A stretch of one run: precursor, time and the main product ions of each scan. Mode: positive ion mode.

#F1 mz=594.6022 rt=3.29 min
m/z | int
80.051 | 19
89.054 | 90
102.062 | 30
117.087 | 12
124.078 | 48
133.082 | 100
144.074 | 34
146.092 | 31
155.097 | 16
166.086 | 51
168.108 | 20
177.109 | 77
188.101 | 51
199.125 | 22
210.116 | 40
221.136 | 32
232.129 | 24
254.143 | 11
265.151 | 10
276.158 | 11
365.137 | 18
592.322 | 10

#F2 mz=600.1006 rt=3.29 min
m/z | int
80.048 | 14
87.039 | 14
89.054 | 74
102.063 | 18
124.077 | 41
133.082 | 100
134.085 | 8
144.073 | 11
146.092 | 34
155.097 | 26
166.086 | 8
168.107 | 14
177.111 | 68
188.101 | 11
199.125 | 26
210.116 | 13
221.137 | 32
232.125 | 12
243.153 | 16
254.144 | 12
265.167 | 12
598.330 | 10

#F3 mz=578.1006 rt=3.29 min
m/z | int
80.049 | 19
87.039 | 19
89.054 | 58
102.063 | 34
117.088 | 13
124.076 | 62
133.083 | 100
144.076 | 12
146.091 | 15
155.096 | 31
177.110 | 62
199.125 | 25
210.113 | 12
221.136 | 43
232.122 | 10
243.151 | 23
265.163 | 11
323.148 | 10
337.104 | 24
365.136 | 30
465.286 | 11
575.325 | 14

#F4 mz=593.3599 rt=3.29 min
m/z | int
80.050 | 11
87.039 | 16
89.055 | 57
102.062 | 28
124.077 | 33
133.082 | 100
142.089 | 7
144.074 | 23
146.091 | 17
155.095 | 24
166.086 | 30
168.104 | 17
177.110 | 64
188.100 | 11
210.116 | 17
221.136 | 24
232.130 | 9
254.139 | 19
309.187 | 9
365.142 | 20
590.328 | 14
591.314 | 23

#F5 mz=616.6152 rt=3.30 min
m/z | int
80.048 | 11
87.038 | 15
89.054 | 61
102.063 | 30
124.078 | 50
131.068 | 15
133.083 | 100
144.076 | 21
146.092 | 33
155.096 | 17
166.088 | 53
177.109 | 42
178.115 | 10
188.103 | 28
210.115 | 37
221.133 | 18
232.129 | 30
254.150 | 12
337.097 | 10
477.986 | 15
539.998 | 21
613.337 | 13

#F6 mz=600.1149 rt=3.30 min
m/z | int
80.049 | 12
89.054 | 53
102.062 | 21
124.077 | 42
133.081 | 94
146.092 | 33
155.096 | 22
166.086 | 14
168.103 | 12
175.088 | 11
177.110 | 100
188.103 | 11
199.123 | 32
210.112 | 11
221.137 | 27
222.136 | 12
235.796 | 9
254.144 | 11
265.161 | 18
597.360 | 19
598.338 | 12
598.588 | 9

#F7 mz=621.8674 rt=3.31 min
m/z | int
80.049 | 16
87.039 | 12
89.055 | 54
102.063 | 24
124.078 | 37
131.067 | 9
133.083 | 100
144.075 | 14
146.092 | 22
155.096 | 36
166.090 | 14
168.102 | 14
177.109 | 75
188.101 | 9
199.124 | 33
210.116 | 9
221.136 | 34
243.153 | 18
265.165 | 9
477.988 | 14
540.006 | 25
558.014 | 12

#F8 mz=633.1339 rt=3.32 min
m/z | int
87.038 | 14
89.054 | 71
90.058 | 15
102.063 | 46
124.076 | 29
133.082 | 100
134.086 | 14
144.073 | 13
146.090 | 46
155.096 | 29
166.085 | 21
168.105 | 15
177.110 | 97
188.102 | 16
190.122 | 21
199.124 | 39
210.113 | 20
221.138 | 44
232.127 | 11
243.153 | 14
309.189 | 15
631.605 | 17

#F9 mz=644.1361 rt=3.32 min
m/z | int
80.048 | 11
87.039 | 9
89.054 | 49
102.063 | 28
117.088 | 8
124.077 | 32
133.082 | 100
144.072 | 9
146.091 | 31
155.096 | 32
166.088 | 16
168.106 | 19
177.111 | 53
181.050 | 9
190.117 | 11
199.122 | 20
221.138 | 20
232.127 | 9
243.149 | 11
254.140 | 8
265.164 | 10
642.369 | 9

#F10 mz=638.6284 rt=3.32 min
m/z | int
87.037 | 21
89.055 | 65
102.062 | 24
117.086 | 13
124.077 | 27
133.082 | 100
144.073 | 61
155.097 | 12
166.088 | 40
177.110 | 95
188.102 | 48
199.096 | 13
199.123 | 36
203.103 | 12
210.117 | 19
221.110 | 12
221.136 | 31
232.129 | 26
254.142 | 32
337.107 | 16
635.376 | 27
636.400 | 11

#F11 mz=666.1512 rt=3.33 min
m/z | int
80.049 | 9
87.039 | 14
89.054 | 49
102.063 | 23
124.078 | 31
133.083 | 100
144.073 | 16
146.091 | 22
155.096 | 45
166.089 | 15
168.105 | 19
175.095 | 11
177.110 | 98
188.101 | 15
199.125 | 39
210.114 | 11
221.138 | 39
232.132 | 8
243.152 | 20
254.142 | 9
265.163 | 18
664.629 | 11

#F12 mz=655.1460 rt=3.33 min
m/z | int
87.039 | 30
89.054 | 70
102.062 | 27
117.088 | 17
124.077 | 44
133.082 | 100
144.074 | 24
146.091 | 37
155.096 | 44
166.090 | 16
168.107 | 18
177.111 | 97
188.102 | 25
190.120 | 17
199.125 | 17
212.131 | 14
221.135 | 21
265.165 | 21
309.186 | 14
337.103 | 44
338.105 | 41
653.368 | 17

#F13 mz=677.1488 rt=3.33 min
m/z | int
87.039 | 11
89.055 | 52
102.062 | 18
124.078 | 19
133.082 | 100
144.073 | 17
146.091 | 11
155.097 | 28
166.088 | 18
168.106 | 23
177.111 | 60
188.099 | 14
190.119 | 17
199.124 | 27
210.115 | 12
221.138 | 30
232.128 | 16
243.153 | 12
265.163 | 18
337.104 | 18
365.138 | 22
675.631 | 10

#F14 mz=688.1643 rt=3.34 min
m/z | int
87.039 | 19
89.055 | 69
102.062 | 29
117.089 | 15
124.078 | 34
131.066 | 13
133.083 | 87
146.092 | 26
155.096 | 44
166.088 | 15
168.104 | 27
175.090 | 14
177.109 | 100
178.113 | 11
188.102 | 23
199.126 | 35
210.116 | 18
221.136 | 43
243.152 | 20
265.163 | 14
686.376 | 14
686.645 | 14

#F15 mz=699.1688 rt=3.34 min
m/z | int
80.048 | 14
87.039 | 12
89.055 | 46
102.063 | 14
117.087 | 18
124.077 | 38
131.067 | 14
133.082 | 100
144.075 | 11
146.091 | 23
155.097 | 34
166.089 | 21
168.104 | 13
177.110 | 71
188.104 | 18
190.118 | 12
199.122 | 24
212.132 | 12
221.137 | 32
265.162 | 19
697.392 | 12
697.641 | 11

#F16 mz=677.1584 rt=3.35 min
m/z | int
87.040 | 24
89.054 | 86
102.062 | 31
117.087 | 16
124.077 | 36
133.080 | 53
146.091 | 46
155.097 | 36
166.089 | 30
168.106 | 44
175.151 | 16
177.112 | 74
199.126 | 26
210.115 | 17
221.138 | 35
243.153 | 24
265.163 | 26
337.100 | 66
338.109 | 35
365.136 | 100
366.138 | 20
675.375 | 24

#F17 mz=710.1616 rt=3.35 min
m/z | int
80.048 | 13
87.039 | 15
89.055 | 84
102.065 | 31
117.086 | 9
124.078 | 31
133.083 | 85
134.086 | 18
146.092 | 32
155.097 | 24
166.089 | 16
168.106 | 13
177.110 | 100
190.119 | 11
199.123 | 36
210.119 | 12
221.137 | 43
232.126 | 11
243.152 | 12
265.165 | 17
276.153 | 11
365.137 | 10

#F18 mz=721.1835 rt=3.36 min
m/z | int
80.049 | 12
89.054 | 71
102.062 | 21
124.076 | 32
133.083 | 100
144.074 | 14
146.092 | 45
155.096 | 23
166.090 | 21
168.100 | 26
177.109 | 75
188.103 | 13
190.120 | 11
199.124 | 41
210.118 | 16
219.123 | 14
221.136 | 40
243.153 | 26
254.142 | 12
283.171 | 14
395.205 | 12
719.658 | 21

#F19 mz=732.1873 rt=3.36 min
m/z | int
87.038 | 16
89.054 | 52
102.061 | 14
117.088 | 10
124.076 | 28
133.082 | 100
134.087 | 19
144.073 | 11
146.089 | 23
155.096 | 36
168.103 | 21
177.111 | 85
188.098 | 26
190.117 | 27
199.122 | 35
210.117 | 16
221.139 | 55
232.125 | 10
265.168 | 37
309.189 | 16
730.408 | 15
730.667 | 17

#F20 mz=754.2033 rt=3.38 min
m/z | int
87.037 | 17
89.054 | 79
102.062 | 20
131.066 | 17
133.082 | 93
144.074 | 26
155.096 | 59
166.089 | 18
168.106 | 30
175.092 | 20
177.110 | 100
190.120 | 20
199.123 | 28
221.137 | 74
232.132 | 17
243.150 | 21
265.162 | 16
353.232 | 24
423.201 | 15
427.231 | 72
752.424 | 16
752.683 | 16

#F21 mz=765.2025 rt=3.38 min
m/z | int
87.039 | 18
89.055 | 44
102.063 | 29
124.077 | 24
131.065 | 22
133.082 | 100
146.092 | 31
155.096 | 28
166.085 | 18
168.102 | 25
177.111 | 95
188.101 | 15
190.117 | 26
199.123 | 19
210.117 | 16
212.131 | 12
221.136 | 52
232.127 | 14
243.153 | 24
265.165 | 20
353.224 | 15
763.691 | 18

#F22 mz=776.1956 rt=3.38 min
m/z | int
87.038 | 18
89.055 | 38
124.077 | 30
133.082 | 100
144.074 | 13
146.090 | 16
155.097 | 29
168.102 | 14
177.110 | 68
188.101 | 23
190.117 | 12
199.126 | 15
212.133 | 14
221.138 | 64
232.128 | 14
243.149 | 25
265.164 | 22
276.156 | 14
443.195 | 61
444.198 | 23
774.441 | 14
776.187 | 42

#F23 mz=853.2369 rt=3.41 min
m/z | int
87.039 | 19
89.055 | 47
102.064 | 9
117.086 | 11
124.079 | 26
133.084 | 70
144.075 | 14
146.090 | 11
157.083 | 9
166.088 | 12
168.105 | 12
175.094 | 17
177.109 | 73
190.117 | 13
199.125 | 23
210.114 | 18
221.137 | 37
232.128 | 9
243.155 | 21
254.143 | 16
265.162 | 9
853.231 | 100

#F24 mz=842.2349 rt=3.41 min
m/z | int
87.039 | 16
89.054 | 70
102.063 | 16
117.087 | 17
124.077 | 34
133.083 | 83
134.086 | 9
144.075 | 13
146.091 | 23
155.097 | 22
166.085 | 18
168.108 | 14
177.111 | 100
178.114 | 12
199.124 | 29
221.138 | 43
232.129 | 17
243.149 | 23
265.164 | 20
309.189 | 14
839.743 | 10
842.229 | 83

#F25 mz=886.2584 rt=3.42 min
m/z | int
89.055 | 30
102.063 | 17
117.088 | 9
124.079 | 9
131.067 | 8
133.082 | 71
144.074 | 17
146.089 | 20
155.097 | 12
166.087 | 9
168.106 | 9
177.109 | 55
199.124 | 17
212.126 | 12
221.138 | 32
232.129 | 8
243.149 | 13
287.182 | 11
309.190 | 10
353.218 | 13
884.756 | 22
886.255 | 100

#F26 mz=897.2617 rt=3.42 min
m/z | int
89.054 | 38
117.087 | 13
124.079 | 14
131.067 | 7
133.083 | 67
144.072 | 8
146.088 | 9
155.095 | 10
161.116 | 10
166.087 | 8
168.110 | 8
177.110 | 36
188.101 | 12
199.120 | 9
212.130 | 8
221.137 | 20
235.790 | 8
243.152 | 7
265.167 | 25
309.193 | 11
397.242 | 8
897.262 | 100

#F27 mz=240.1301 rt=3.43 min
m/z | int
105.029 | 18
117.087 | 12
123.040 | 2
163.073 | 100
164.076 | 9

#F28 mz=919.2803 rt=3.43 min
m/z | int
89.055 | 26
117.085 | 13
124.078 | 34
133.082 | 71
146.091 | 26
155.097 | 10
166.093 | 15
175.094 | 11
177.109 | 46
178.111 | 10
188.100 | 15
210.112 | 11
221.136 | 35
243.151 | 23
254.141 | 15
265.163 | 10
309.196 | 9
353.212 | 9
917.037 | 12
917.290 | 13
917.528 | 10
919.274 | 100

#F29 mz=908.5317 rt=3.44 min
m/z | int
87.039 | 9
89.055 | 19
102.063 | 12
115.071 | 14
133.082 | 59
144.077 | 15
166.086 | 9
177.109 | 61
188.108 | 9
199.123 | 11
210.119 | 9
221.137 | 12
243.150 | 12
265.167 | 11
309.202 | 14
455.227 | 8
471.187 | 12
472.196 | 18
897.505 | 10
906.800 | 15
907.026 | 23
908.520 | 100

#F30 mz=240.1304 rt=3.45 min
m/z | int
105.029 | 19
117.087 | 12
163.073 | 100
164.076 | 6

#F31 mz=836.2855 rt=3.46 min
m/z | int
87.039 | 47
89.054 | 69
102.064 | 31
117.086 | 21
124.076 | 36
133.083 | 93
134.086 | 16
146.091 | 44
155.095 | 28
161.115 | 15
177.109 | 100
188.102 | 15
190.118 | 30
199.123 | 23
210.114 | 15
219.119 | 15
221.137 | 35
243.150 | 24
265.165 | 21
309.191 | 19
834.687 | 15
836.281 | 25

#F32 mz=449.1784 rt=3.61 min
m/z | int
133.061 | 6
151.109 | 3
171.111 | 3
189.114 | 4
193.118 | 3
227.126 | 6
241.142 | 8
245.133 | 4
259.157 | 4
271.207 | 4
276.193 | 2
282.144 | 3
349.200 | 3
371.197 | 2
404.191 | 2
411.234 | 3
429.254 | 7
430.251 | 7
446.320 | 2
447.203 | 5
447.265 | 15
449.178 | 100

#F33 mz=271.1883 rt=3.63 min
m/z | int
83.083 | 3
95.080 | 3
96.085 | 3
111.111 | 2
116.964 | 3
126.977 | 3
151.119 | 4
159.074 | 3
163.071 | 3
167.084 | 4
195.137 | 11
215.083 | 3
218.161 | 2
225.119 | 3
247.099 | 3
251.200 | 5
252.201 | 5
255.157 | 7
262.138 | 5
267.062 | 3
269.214 | 3
271.186 | 100

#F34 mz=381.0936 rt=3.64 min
m/z | int
94.069 | 10
97.027 | 11
109.095 | 8
127.055 | 8
149.057 | 15
177.123 | 13
195.095 | 12
199.115 | 9
209.154 | 12
233.074 | 21
235.091 | 9
255.059 | 10
266.140 | 10
283.133 | 10
291.203 | 8
305.172 | 11
335.224 | 8
364.220 | 10
365.227 | 11
379.222 | 15
379.251 | 16
381.096 | 100

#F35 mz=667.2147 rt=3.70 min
m/z | int
119.081 | 3
146.092 | 3
155.149 | 2
251.161 | 2
335.215 | 4
337.106 | 48
338.108 | 9
351.211 | 8
352.213 | 3
353.099 | 100
353.225 | 4
354.101 | 22
354.241 | 2
355.177 | 3
355.259 | 2
425.253 | 4
469.899 | 3
595.362 | 2
663.348 | 3
664.364 | 3
665.368 | 10
665.444 | 15

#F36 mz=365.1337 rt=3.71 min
m/z | int
109.022 | 2
135.118 | 2
137.098 | 2
175.143 | 2
193.081 | 3
209.114 | 3
211.170 | 2
219.169 | 3
235.122 | 3
238.075 | 3
239.091 | 3
243.105 | 3
261.152 | 2
282.185 | 3
306.264 | 2
327.190 | 3
349.164 | 3
356.171 | 3
363.184 | 4
363.214 | 5
363.247 | 5
365.136 | 100

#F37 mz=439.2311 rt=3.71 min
m/z | int
105.030 | 6
125.078 | 5
153.810 | 6
179.143 | 8
191.102 | 8
207.134 | 7
210.122 | 6
229.145 | 5
294.111 | 6
333.132 | 9
335.210 | 7
346.224 | 7
387.288 | 5
405.258 | 7
406.307 | 5
421.083 | 5
423.257 | 5
436.249 | 10
436.279 | 20
437.206 | 10
437.264 | 22
439.229 | 100

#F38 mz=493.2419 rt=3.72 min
m/z | int
123.113 | 2
161.087 | 2
167.106 | 3
191.138 | 3
197.132 | 2
209.121 | 2
209.148 | 2
211.134 | 2
248.130 | 2
249.110 | 3
286.177 | 2
314.144 | 2
321.161 | 2
337.106 | 2
460.318 | 2
490.258 | 2
490.291 | 2
490.340 | 5
490.802 | 2
491.227 | 3
491.294 | 19
493.241 | 100

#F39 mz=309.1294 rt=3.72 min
m/z | int
95.079 | 6
125.087 | 5
149.111 | 5
151.109 | 11
179.103 | 7
191.137 | 6
193.083 | 5
193.116 | 7
194.075 | 5
207.072 | 7
218.096 | 5
230.117 | 5
263.194 | 6
265.178 | 5
265.206 | 5
271.123 | 5
275.208 | 6
288.151 | 5
291.189 | 5
307.146 | 8
307.193 | 14
309.132 | 100

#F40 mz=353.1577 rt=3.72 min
m/z | int
99.041 | 4
121.040 | 4
149.059 | 5
153.085 | 7
167.096 | 5
210.044 | 5
233.159 | 4
244.110 | 5
251.163 | 7
253.191 | 4
273.182 | 5
277.141 | 4
289.180 | 6
299.144 | 4
307.130 | 4
322.168 | 4
333.211 | 8
336.230 | 4
346.148 | 4
351.178 | 12
351.213 | 46
353.157 | 100

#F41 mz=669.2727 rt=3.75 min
m/z | int
227.142 | 5
287.167 | 2
335.222 | 4
337.104 | 33
337.199 | 11
337.236 | 7
338.108 | 8
338.211 | 2
353.098 | 40
353.143 | 2
353.194 | 3
354.106 | 8
431.198 | 3
549.230 | 7
609.254 | 22
610.255 | 12
665.442 | 5
666.455 | 5
667.334 | 5
667.391 | 3
667.441 | 3
669.273 | 100

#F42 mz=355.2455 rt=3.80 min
m/z | int
111.076 | 5
155.102 | 9
156.011 | 5
158.993 | 5
161.077 | 5
180.983 | 7
187.116 | 6
231.149 | 5
237.151 | 7
256.061 | 6
259.142 | 5
272.075 | 6
277.129 | 6
287.185 | 6
293.207 | 9
335.201 | 5
335.222 | 7
337.231 | 6
353.128 | 7
353.197 | 25
353.230 | 85
355.246 | 100

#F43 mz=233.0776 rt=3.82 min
m/z | int
113.052 | 6
144.979 | 4
147.103 | 6
149.096 | 8
158.073 | 5
161.063 | 7
175.144 | 5
200.086 | 6
209.110 | 6
214.119 | 5
216.929 | 5
216.984 | 9
217.088 | 6
218.845 | 4
219.019 | 5
220.110 | 7
222.022 | 5
229.043 | 5
233.075 | 100

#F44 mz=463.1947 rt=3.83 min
m/z | int
123.037 | 4
177.114 | 3
209.114 | 2
243.097 | 2
259.119 | 2
277.153 | 2
304.188 | 4
305.190 | 3
321.184 | 2
329.174 | 2
343.154 | 3
345.172 | 2
387.231 | 2
409.167 | 2
419.256 | 2
460.272 | 3
460.337 | 17
461.189 | 2
461.252 | 10
461.289 | 6
461.336 | 5
463.194 | 100

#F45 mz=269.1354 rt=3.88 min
m/z | int
95.084 | 11
109.094 | 6
123.073 | 6
127.110 | 6
135.083 | 5
139.072 | 11
151.107 | 5
152.081 | 8
152.107 | 6
167.104 | 7
173.130 | 4
197.121 | 6
211.087 | 5
219.049 | 4
237.063 | 5
245.049 | 5
251.203 | 8
267.118 | 4
267.165 | 7
269.134 | 100

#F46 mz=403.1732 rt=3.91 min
m/z | int
123.108 | 4
153.106 | 4
169.126 | 6
175.105 | 5
177.156 | 4
178.992 | 5
229.148 | 6
243.128 | 4
249.153 | 5
251.089 | 4
298.163 | 4
316.187 | 5
329.205 | 4
332.106 | 4
335.100 | 5
385.286 | 6
394.117 | 4
395.695 | 5
401.179 | 5
401.228 | 16
401.289 | 17
403.173 | 100

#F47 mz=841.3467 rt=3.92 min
m/z | int
171.133 | 1
221.127 | 1
279.169 | 1
339.211 | 1
340.199 | 1
453.335 | 1
507.214 | 1
509.277 | 1
523.307 | 1
541.242 | 1
661.276 | 1
721.312 | 5
781.225 | 2
781.324 | 14
782.328 | 4
783.340 | 2
837.449 | 2
838.421 | 2
838.491 | 1
839.337 | 2
839.456 | 2
841.343 | 100

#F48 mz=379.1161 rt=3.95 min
m/z | int
101.047 | 4
109.103 | 5
153.086 | 6
161.094 | 5
183.078 | 5
225.082 | 5
247.132 | 9
252.137 | 5
261.127 | 4
265.142 | 9
267.047 | 4
277.210 | 5
279.106 | 5
293.211 | 4
305.180 | 8
316.230 | 5
339.691 | 4
342.233 | 6
343.231 | 8
361.214 | 6
377.225 | 11
379.115 | 100

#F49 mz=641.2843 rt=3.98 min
m/z | int
133.083 | 15
177.052 | 5
188.100 | 5
210.112 | 8
227.125 | 9
245.072 | 8
261.119 | 5
279.235 | 7
316.754 | 5
325.195 | 5
330.308 | 6
333.191 | 6
335.220 | 6
337.103 | 8
415.251 | 5
453.182 | 23
454.187 | 6
471.184 | 13
627.326 | 6
638.337 | 6
639.339 | 20
641.285 | 100

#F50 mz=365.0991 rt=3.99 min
m/z | int
89.059 | 4
155.066 | 2
180.988 | 12
181.021 | 3
211.096 | 4
237.052 | 7
237.216 | 4
243.099 | 3
247.123 | 3
256.969 | 3
279.229 | 4
303.208 | 3
310.102 | 3
313.191 | 3
316.146 | 3
317.193 | 3
345.211 | 3
347.209 | 3
348.225 | 3
363.176 | 6
363.213 | 7
365.100 | 100

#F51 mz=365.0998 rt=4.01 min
m/z | int
152.995 | 27
155.104 | 22
162.976 | 37
180.988 | 100
181.043 | 12
191.107 | 11
195.090 | 11
198.996 | 35
209.073 | 22
219.157 | 18
229.129 | 18
237.052 | 34
255.064 | 25
303.230 | 15
311.122 | 27
312.125 | 11
318.134 | 11
318.241 | 12
338.701 | 11
347.190 | 15
363.208 | 40
363.251 | 29

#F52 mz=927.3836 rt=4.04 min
m/z | int
111.075 | 1
173.108 | 1
175.104 | 1
181.105 | 1
201.091 | 1
316.286 | 1
365.212 | 2
437.194 | 2
485.258 | 1
567.250 | 1
613.313 | 1
653.414 | 1
687.290 | 2
807.337 | 8
807.409 | 1
808.346 | 2
867.363 | 14
868.363 | 8
869.368 | 2
923.461 | 1
923.556 | 1
927.382 | 100

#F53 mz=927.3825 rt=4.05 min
m/z | int
167.085 | 2
185.099 | 1
261.161 | 1
303.154 | 1
365.211 | 2
568.262 | 2
611.272 | 3
613.333 | 2
615.377 | 2
687.293 | 2
688.298 | 2
747.332 | 3
748.327 | 1
807.349 | 4
867.365 | 22
868.365 | 6
869.369 | 4
923.352 | 1
923.421 | 1
923.541 | 1
925.514 | 1
927.384 | 100

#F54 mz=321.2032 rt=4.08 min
m/z | int
81.063 | 6
99.041 | 6
171.111 | 6
177.088 | 7
191.147 | 6
193.083 | 5
201.092 | 6
209.114 | 5
221.059 | 10
221.201 | 6
248.143 | 5
261.107 | 5
273.045 | 6
273.215 | 5
277.251 | 5
294.179 | 5
301.222 | 16
302.224 | 16
304.203 | 6
305.247 | 6
319.189 | 6
321.201 | 100

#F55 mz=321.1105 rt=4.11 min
m/z | int
81.066 | 9
93.061 | 15
99.033 | 8
119.087 | 10
140.103 | 7
162.086 | 10
162.131 | 7
186.108 | 12
205.137 | 7
208.127 | 8
213.214 | 10
251.164 | 8
259.168 | 36
273.193 | 7
273.227 | 10
275.207 | 7
285.121 | 8
301.103 | 8
319.124 | 8
319.167 | 9
319.314 | 7
321.111 | 100

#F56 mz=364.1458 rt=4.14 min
m/z | int
81.065 | 45
111.115 | 89
135.084 | 50
139.106 | 47
149.055 | 45
157.083 | 44
161.130 | 55
175.092 | 53
182.084 | 47
195.100 | 56
201.101 | 52
232.081 | 56
237.110 | 100
249.103 | 68
262.112 | 60
322.164 | 50
323.124 | 68
336.192 | 45
341.129 | 87
345.271 | 44
348.260 | 50
354.706 | 50

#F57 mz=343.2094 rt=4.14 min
m/z | int
99.077 | 19
105.028 | 36
123.058 | 10
123.075 | 16
123.116 | 20
125.091 | 17
133.087 | 13
136.115 | 13
151.075 | 29
153.123 | 29
155.109 | 14
163.043 | 11
163.073 | 100
169.119 | 12
173.115 | 28
181.120 | 12
227.127 | 27
249.187 | 14
263.234 | 13
325.203 | 19
341.239 | 11
341.352 | 14

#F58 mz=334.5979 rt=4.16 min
m/z | int
105.029 | 29
149.057 | 100
150.061 | 34
151.064 | 4
160.988 | 4
178.999 | 6
197.012 | 6
215.022 | 9
267.054 | 5
273.078 | 7
285.067 | 4

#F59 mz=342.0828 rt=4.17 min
m/z | int
85.056 | 2
105.029 | 100
106.036 | 4
149.057 | 86
150.061 | 12
163.073 | 12
182.971 | 6
195.009 | 2
200.987 | 3
204.967 | 2
212.982 | 10
220.988 | 3
238.999 | 21
265.011 | 12
266.017 | 4
269.009 | 3
281.031 | 7
283.026 | 81
284.029 | 9
285.026 | 11
340.115 | 10
342.082 | 23

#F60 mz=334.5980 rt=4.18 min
m/z | int
105.029 | 27
106.032 | 4
149.057 | 100
150.060 | 24
151.064 | 5
178.999 | 8
197.010 | 5
215.021 | 8
267.056 | 4
273.081 | 4
285.063 | 8
326.168 | 4

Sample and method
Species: Homo sapiens
Instrument: maXis
Study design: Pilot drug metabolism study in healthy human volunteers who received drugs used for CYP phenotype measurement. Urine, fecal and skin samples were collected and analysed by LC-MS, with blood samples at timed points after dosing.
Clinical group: healthy
Material: skin
Project: DrugMetabolism
